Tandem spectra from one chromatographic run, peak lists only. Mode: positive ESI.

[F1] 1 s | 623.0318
strong (>30%): 477.9857 540.0040 623.0314
medium (5-30%): 289.9314 331.9453 351.9522 393.9646 413.9711 415.9672 455.9840 457.9798 475.9901 541.0065 558.0151
weak (<5%): 269.9241 290.9162 311.9370 353.9476 373.9565 395.9610 478.9852

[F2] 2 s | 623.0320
strong (>30%): 477.9861 540.0041 558.0151 623.0312
medium (5-30%): 289.9310 331.9449 351.9524 353.9467 393.9643 413.9709 415.9665 455.9824 457.9779 475.9895 541.0071
weak (<5%): 125.9661 269.9248 287.9364 290.9163 291.9261 311.9374 329.9497 333.9406 373.9572 391.9680 395.9602 478.9851 559.0165

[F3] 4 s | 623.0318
strong (>30%): 477.9857 540.0045 623.0317
medium (5-30%): 289.9318 331.9452 351.9519 393.9641 413.9717 415.9672 455.9835 457.9795 475.9901 541.0070 558.0150
weak (<5%): 269.9243 333.9404 353.9490

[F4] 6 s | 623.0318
strong (>30%): 477.9859 540.0038 623.0311
medium (5-30%): 289.9314 331.9447 351.9527 393.9647 413.9706 415.9667 455.9845 457.9793 475.9899 541.0066 558.0153
weak (<5%): 269.9236 287.9357 290.9159 291.9274 329.9489 333.9398 353.9481 373.9565 559.0176

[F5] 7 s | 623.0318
strong (>30%): 477.9861 540.0047 623.0314
medium (5-30%): 289.9314 331.9443 351.9512 393.9646 413.9713 415.9677 455.9832 457.9803 475.9899 541.0070 558.0150
weak (<5%): 269.9240 290.9160 291.9274 353.9480 559.0187

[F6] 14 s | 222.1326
strong (>30%): 147.0445 162.0698
medium (5-30%): 115.0271 117.0428 119.0465 121.0384 134.0719 144.0573 145.0415 146.0376 163.0732
weak (<5%): 91.0238 93.0398 94.0355 118.0402 120.0541 132.0558 135.0558 145.0602 148.0479 160.0537 161.0613

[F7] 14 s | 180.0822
strong (>30%): 115.0272 147.0445 162.0699
medium (5-30%): 77.0065 91.0239 93.0401 94.0359 103.0254 105.0406 107.0215 107.0560 117.0423 118.0386 119.0466 120.0526 121.0383 132.0568 133.0390 134.0724 135.0547 144.0571 145.0409 146.0366 160.0537 163.0732
weak (<5%): 106.0391 108.0521 149.0583

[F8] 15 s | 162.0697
strong (>30%): 91.0237 115.0273 118.0383 144.0573 146.0368 147.0443
medium (5-30%): 77.0063 92.0288 93.0392 94.0353 103.0251 106.0369 117.0324 119.0457 120.0304 120.0539 121.0381 130.0393 132.0559 133.0616 134.0717 143.0495 145.0410 145.0602 148.0479 155.0383 160.0535 162.0697

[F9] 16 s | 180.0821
strong (>30%): 91.0244 105.0419 115.0273 147.0445 162.0699
medium (5-30%): 79.0218 81.0121 93.0402 94.0360 103.0258 106.0417 107.0204 116.0340 117.0414 118.0392 119.0464 120.0545 121.0386 132.0565 133.0393 134.0720 143.0475 144.0572 145.0423 146.0368 149.0611 160.0530 163.0724

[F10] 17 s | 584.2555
strong (>30%): 114.1006
medium (5-30%): 115.1044 162.0701 163.0208 181.0331 361.1243 456.2555 520.2545 584.2543
weak (<5%): 102.9925 163.0729 222.1329 304.1404 306.1570 308.1725 317.0932 425.1240 457.2574 521.2569

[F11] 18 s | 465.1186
strong (>30%): 162.0699 163.0212 337.1170 401.1182
medium (5-30%): 142.9901 163.0737 180.0191 209.0607 253.0903 271.0491 303.0770 317.0935 338.1217 402.1225 403.1165 465.1174
weak (<5%): 105.0408 136.9957 163.0540 164.0233 164.9940 189.0003 207.0490 239.0733 241.1420 309.0813 386.0971 409.2095

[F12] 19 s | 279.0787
strong (>30%): 108.0164 124.0612 155.9891 162.0698 204.0260
medium (5-30%): 92.0189 95.0304 121.0376 122.0450 125.0639 134.0718 144.0574 147.0453 186.0141 213.0972 218.1019 279.0792
weak (<5%): 93.0248 109.0193 110.0325 117.0431 125.0451 145.0407 156.9924 160.0541 161.0613 205.0277 206.0225

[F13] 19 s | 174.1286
strong (>30%): 114.1006
medium (5-30%): 72.0464 91.0244 104.0208 105.0416 115.0273 115.1032 117.0429 133.0270
weak (<5%): 103.0278 116.0344 118.0377 121.9941 128.0340 130.0411 131.0543 132.0220 144.0576 145.0746 148.0544 161.0240 162.0719

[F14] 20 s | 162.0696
strong (>30%): 91.0237 115.0270 118.0385 119.0460 134.0714 144.0571 146.0369 147.0444 162.0694
medium (5-30%): 77.0056 93.0392 94.0351 103.0250 104.0210 105.0413 106.0369 116.0329 117.0324 120.0299 120.0535 121.0380 130.0389 132.0560 143.0493 145.0408 145.0615 148.0483 160.0539

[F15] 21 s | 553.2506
strong (>30%): 244.1161
medium (5-30%): 184.0540 245.1195 288.1089
weak (<5%): 162.0699 289.1119

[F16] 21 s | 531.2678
strong (>30%): 162.0699 206.0637
medium (5-30%): 163.0731 207.0671
weak (<5%): 134.0718 144.0577 147.0451

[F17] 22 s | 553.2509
strong (>30%): 244.1160
medium (5-30%): 184.0537 245.1192 288.1084
weak (<5%): 162.0695 289.1122

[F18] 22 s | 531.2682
strong (>30%): 162.0697 206.0636
medium (5-30%): 163.0731 207.0672
weak (<5%): 134.0718 144.0569 147.0448 267.1072

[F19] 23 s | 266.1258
strong (>30%): 147.0448 162.0695
medium (5-30%): 115.0276 117.0429 119.0464 120.0541 121.0385 134.0719 144.0574 145.0413 146.0375 160.0537 163.0728 206.0632
weak (<5%): 91.0243 93.0396 94.0347 107.0572 118.0395 132.0555 135.0560 135.0743 148.0477 161.0615

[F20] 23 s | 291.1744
strong (>30%): 105.0414 291.1738
medium (5-30%): 103.0257 106.0454 187.1033
weak (<5%): 79.0218

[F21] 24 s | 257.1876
strong (>30%): 105.0414 187.1036 257.1872
medium (5-30%): 103.0251 106.0447 153.1152
weak (<5%): 79.0212 83.0282 188.1069 229.1177

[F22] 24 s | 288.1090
strong (>30%): 105.0417
medium (5-30%): 79.0215 187.1045
weak (<5%): 103.0255 106.0434 241.0827

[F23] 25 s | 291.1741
strong (>30%): 105.0413 291.1739
medium (5-30%): 103.0254 106.0450 187.1040
weak (<5%): 79.0223 242.0885

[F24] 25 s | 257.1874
strong (>30%): 105.0414 257.1873
medium (5-30%): 103.0251 106.0437 153.1176 187.1036 229.1171 241.0850 242.0898
weak (<5%): 79.0222 83.0282 143.0615 172.0872 186.0935 188.1064 197.0633 199.0681 200.0757 201.1230 212.0876 213.0484 213.0874 214.0931 227.0625 228.0734

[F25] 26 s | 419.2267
strong (>30%): 419.2273
medium (5-30%): 105.0415 162.0686 236.0586 319.1699 401.2166
weak (<5%): 79.0225 93.0414 95.0560 103.0257 106.0452 114.1005 163.0199 174.0690 185.0863 186.0955 194.0442 209.0579 215.1022 237.1235 254.0733 257.1597 265.1205 297.1490 315.1596 320.1723 357.2014 402.2181

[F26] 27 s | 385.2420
strong (>30%): 162.0687 385.2423
medium (5-30%): 105.0405 109.0714 114.1004 121.0388 132.0572 135.0565 145.0770 153.1152 160.0549 163.0583 177.0691 185.1110 237.1291 285.1868 286.1859 309.1497 329.2106 367.2334
weak (<5%): 99.0141 137.0344 146.0748 149.0722 159.0947 178.0678 263.1602 294.1298

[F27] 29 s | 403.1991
strong (>30%): 220.0627 238.0747
medium (5-30%): 239.0781 283.1323 343.1929 403.1978
weak (<5%): 123.9958 139.0623 162.0689 192.0649 202.0512 221.0657 226.0732 235.0728 236.0776 240.0723 255.1013 284.1364 346.1914

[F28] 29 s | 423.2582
strong (>30%): 177.0707 187.1037 363.1984 423.2581
medium (5-30%): 105.0414 117.0434 145.0420 162.0709 163.0540 178.0727 188.1060 209.0570 246.1216 364.2022
weak (<5%): 133.0411 135.0563 147.0199 147.0566 149.0735 162.0474 207.0813 213.1228 214.1288 237.1342 260.0570 365.2048 391.2333

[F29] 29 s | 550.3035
strong (>30%): 114.1005 486.3033 550.3014
medium (5-30%): 115.1039 160.1106 162.0708 163.0206 377.1554 487.3077
weak (<5%): 100.0829 149.0039 163.0554 488.3045 535.2759

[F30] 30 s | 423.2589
strong (>30%): 177.0707 187.1033 363.1982
medium (5-30%): 105.0412 117.0426 145.0424 149.0726 178.0760 188.1078 236.0593 246.1208 254.0712 364.2017 423.2583
weak (<5%): 91.0237 119.0587 147.0570 162.0467 162.0711 163.0535 194.0446 201.1194 214.1312 237.0631 237.1344 260.0563 365.2055 421.2062

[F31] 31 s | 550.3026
strong (>30%): 114.1005 486.3036 550.3033
medium (5-30%): 115.1046 152.0841 160.1100 162.0697 163.0206 163.0736 169.1017 177.0703 180.0826 196.1136 222.1313 266.1609 315.1601 487.3051 491.2509 492.2541
weak (<5%): 72.0471 99.0505 100.0831 177.1066 237.1315 240.0849 267.1632 488.3022 493.2549

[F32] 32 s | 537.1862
strong (>30%): 537.1857
medium (5-30%): 480.1623
weak (<5%): 114.1010 259.1382 310.0248 334.1000 351.0521 352.0553 353.0316 367.0504 368.0563 392.1444 393.1493 422.1187 423.1219 434.1568 435.1572 479.1446 481.1642 482.1663

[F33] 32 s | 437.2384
strong (>30%): 131.0244
medium (5-30%): 86.0653 103.0260 114.1007 162.0702 176.0876 306.1374 307.1411
weak (<5%): 105.0402 115.1041 132.0262 276.0470 300.1832 360.2448 435.2394 435.2632

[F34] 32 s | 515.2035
strong (>30%): 182.0076 200.0196
medium (5-30%): 146.0211 201.0229 242.0331 299.0588 327.0542 328.0585 345.0659 515.2037
weak (<5%): 118.0237 125.1065 163.9960 183.0109 184.0066 202.0150 285.0418 305.0319 346.0681 363.0757 457.1591 457.2672

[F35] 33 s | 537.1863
strong (>30%): 537.1860
medium (5-30%): 479.1440 480.1631
weak (<5%): 274.1072 310.0247 334.0991 351.0510 353.0349 367.0488 368.0560 376.1112 392.1445 393.1480 408.1847 420.1892 422.1201 423.1234 434.1563 435.1596 481.1649 482.1630

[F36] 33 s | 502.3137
strong (>30%): 322.1337 340.1452 382.1939 442.2532
medium (5-30%): 121.0390 133.0402 135.0558 148.0533 160.0544 161.0614 162.0688 163.0772 173.0392 174.0710 235.0962 251.0915 253.1089 263.0942 280.1207 281.1039 294.1381 295.1393 310.1332 323.1379 324.1452 341.1497 383.1971 443.2589

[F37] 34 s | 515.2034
strong (>30%): 182.0072 200.0195 327.0545
medium (5-30%): 146.0201 162.0702 183.0086 201.0222 242.0321 299.0574 328.0594 345.0666 346.0695 515.2071
weak (<5%): 118.0227 125.1059 147.0583 159.9824 184.0062 202.0220 285.0407 287.0244 305.0304 347.0689 363.0773

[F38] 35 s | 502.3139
strong (>30%): 253.1083 294.1373 322.1334 340.1445 382.1950 442.2550
medium (5-30%): 121.0379 133.0396 135.0550 147.0571 148.0531 160.0538 161.0620 162.0685 163.0770 174.0713 235.0975 251.0919 254.1116 263.0958 280.1208 281.1040 295.1396 310.1331 323.1386 341.1472 383.1971 443.2561

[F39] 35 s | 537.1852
strong (>30%): 537.1860
medium (5-30%): 204.0585 246.1077 274.1046 300.1239 390.1777 402.1739 408.1853 420.1870 421.1905 479.1428 480.1603 480.2441
weak (<5%): 105.0418 114.0999 119.0197 121.0389 137.0351 162.0740 163.0527 179.0876 192.0562 276.1216 334.1702 392.1906 413.2352 422.1190 481.1660

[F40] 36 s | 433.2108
strong (>30%): 194.0452 236.0589 268.0875
medium (5-30%): 195.0482 224.0582 237.0622 256.0870 269.0916 285.1149 367.1649 401.1838 433.2106
weak (<5%): 123.9956 182.0445 208.0608 225.0616 237.0925 238.0542 253.0864 270.0868 283.1371 368.1687 431.1649 431.2332

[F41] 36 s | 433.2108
strong (>30%): 194.0450 236.0587 268.0874
medium (5-30%): 123.9955 182.0438 195.0484 224.0577 237.0619 238.0561 256.0864 269.0895 285.1153 367.1639 433.2102
weak (<5%): 105.0419 162.0696 196.0388 225.0603 237.0954 253.0892 257.0871 270.0872 283.1395 401.1820 431.1645

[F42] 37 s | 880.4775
strong (>30%): 439.3137 442.1595 880.4740
medium (5-30%): 100.0828 116.0442 150.0672 182.0964 201.1050 243.1569 306.2320 312.2072 339.0956 357.1034 358.1044 395.3202 396.3242 397.2650 421.2990 440.3148 443.1634 444.1615 753.3701 767.4332
weak (<5%): 457.3220 524.3724 638.3116 754.3784 795.4254

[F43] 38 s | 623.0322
strong (>30%): 477.9858 540.0043 623.0316
medium (5-30%): 289.9316 331.9442 351.9513 393.9639 413.9718 415.9665 455.9833 457.9788 475.9900 541.0068 558.0149
weak (<5%): 269.9238 287.9354 291.9276 329.9482 333.9406 353.9459 373.9574 395.9595 478.9842

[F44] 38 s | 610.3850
strong (>30%): 114.1007
medium (5-30%): 115.1055 529.2955 610.3845
weak (<5%): 162.0706 530.3040

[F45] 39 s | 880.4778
strong (>30%): 243.1557 357.1025 439.3107 442.1617 443.1612 880.4756
medium (5-30%): 100.0830 116.0462 150.0697 156.0791 182.0967 201.1058 213.1432 306.2342 312.2060 339.0951 358.1046 395.3187 397.3017 421.3012 440.3165 444.1583 524.3605 600.3283 638.3113 753.3727 754.3821 795.4270

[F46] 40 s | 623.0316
strong (>30%): 477.9861 540.0046 623.0321
medium (5-30%): 289.9317 331.9448 351.9530 393.9651 413.9711 415.9674 455.9832 457.9810 475.9897 541.0074 558.0158
weak (<5%): 125.9657 269.9238 287.9364 290.9169 291.9269 329.9494 333.9413 353.9476 373.9561 395.9613 478.9851 559.0197

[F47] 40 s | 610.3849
strong (>30%): 114.1008
medium (5-30%): 115.1031 174.0706 529.2958 530.3013 610.3832
weak (<5%): 151.0549 162.0700 163.0537 234.1346

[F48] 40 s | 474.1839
strong (>30%): 277.0345 309.0617
medium (5-30%): 162.0708 235.0213 265.0343 278.0357 279.0312 295.0441 297.0579 310.0660 326.0919 442.1549 474.1841
weak (<5%): 86.0659 105.0386 114.0996 120.0536 121.0393 123.9983 163.0535 173.0739 263.1276 276.0489 294.0626 311.0554 414.1911 443.1662 472.2688

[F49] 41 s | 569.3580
strong (>30%): 163.0535 509.2980 510.3051 569.3571
medium (5-30%): 83.0276 105.0414 114.1006 135.0569 162.0689 205.1040 245.1136 287.1634 305.1795 342.0662 407.1900 449.2409 450.2417 511.3002 566.3032 567.3010
weak (<5%): 123.0544 137.0357 164.0576 213.0884 291.1396 391.1795 451.2382 507.2876

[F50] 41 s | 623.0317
strong (>30%): 477.9861 540.0045 623.0320
medium (5-30%): 289.9322 331.9449 351.9527 393.9648 413.9715 415.9669 455.9833 457.9789 475.9906 541.0071 558.0164
weak (<5%): 269.9237 290.9159 329.9500 333.9410 353.9486 373.9567

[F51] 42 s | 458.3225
strong (>30%): 162.0699 219.1574
medium (5-30%): 134.0721 203.1255 220.1601
weak (<5%): 105.0409 133.0770 135.0925 145.0771 157.0776 159.0966 163.0738 167.0868 169.0827 222.1312 257.1612 401.2130

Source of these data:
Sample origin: Moorena bouillonii
MS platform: impact HD
Study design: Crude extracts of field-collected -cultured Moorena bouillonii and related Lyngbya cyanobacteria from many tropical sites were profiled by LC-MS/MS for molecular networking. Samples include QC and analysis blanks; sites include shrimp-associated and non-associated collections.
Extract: dichloromethane-methanol (2:1)
Material: cyanobacterial biomass
Setting: Guam
Shrimp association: nonshrimp
Latitude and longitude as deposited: 13.44 N, 144.64 E
Data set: Moorena bouillonii extracts
Accession: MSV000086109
